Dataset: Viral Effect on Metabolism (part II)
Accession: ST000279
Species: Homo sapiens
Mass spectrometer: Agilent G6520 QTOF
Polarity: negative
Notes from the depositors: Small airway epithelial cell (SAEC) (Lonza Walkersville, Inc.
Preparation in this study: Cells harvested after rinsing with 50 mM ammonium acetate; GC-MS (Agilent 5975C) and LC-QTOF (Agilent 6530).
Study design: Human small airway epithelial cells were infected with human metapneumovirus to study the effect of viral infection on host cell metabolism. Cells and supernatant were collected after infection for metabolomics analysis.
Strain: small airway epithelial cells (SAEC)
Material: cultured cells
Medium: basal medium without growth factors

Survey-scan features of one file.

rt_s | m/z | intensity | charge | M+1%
870 | 592.329 | 1.2e3 | - | -
870 | 430.245 | 1.1e3 | - | -
870 | 178.983 | 1.1e3 | - | -
870 | 318.261 | 1.1e3 | - | -
871 | 408.280 | 2.8e3 | - | -
871 | 291.101 | 1.9e3 | - | -
871 | 499.279 | 1.1e3 | - | -
871 | 217.101 | 1.1e3 | - | -
872 | 297.200 | 1.2e3 | - | -
873 | 347.211 | 1.8e3 | - | -
873 | 591.335 | 1.7e3 | - | -
873 | 171.140 | 1.5e3 | - | -
873 | 445.278 | 1.2e3 | - | -
874 | 461.286 | 3.0e3 | - | -
874 | 291.104 | 1.8e3 | - | -
874 | 263.103 | 1.1e3 | - | -
875 | 418.257 | 1.2e3 | - | -
876 | 463.283 | 1.8e3 | - | -
876 | 517.283 | 1.5e3 | - | -
876 | 477.323 | 1.1e3 | - | -
876 | 381.181 | 1.1e3 | - | -
877 | 345.088 | 1.6e3 | - | -
877 | 503.278 | 1.5e3 | - | -
877 | 501.268 | 1.3e3 | - | -
877 | 490.299 | 1.2e3 | - | -
877 | 339.032 | 1.2e3 | - | -
878 | 514.300 | 2.9e3 | - | -
878 | 132.997 | 1.6e3 | - | -
878 | 513.283 | 1.5e3 | - | -
878 | 663.353 | 1.4e3 | - | -
878 | 462.279 | 1.1e3 | - | -
879 | 489.282 | 3.1e3 | - | -
879 | 330.987 | 1.6e3 | - | -
879 | 337.233 | 1.2e3 | - | -
879 | 289.070 | 1.1e3 | - | -
880 | 409.976 | 1.4e3 | - | -
880 | 195.034 | 1.3e3 | - | -
880 | 181.060 | 1.3e3 | - | -
882 | 635.358 | 1.5e3 | - | -
882 | 403.972 | 1.5e3 | - | -
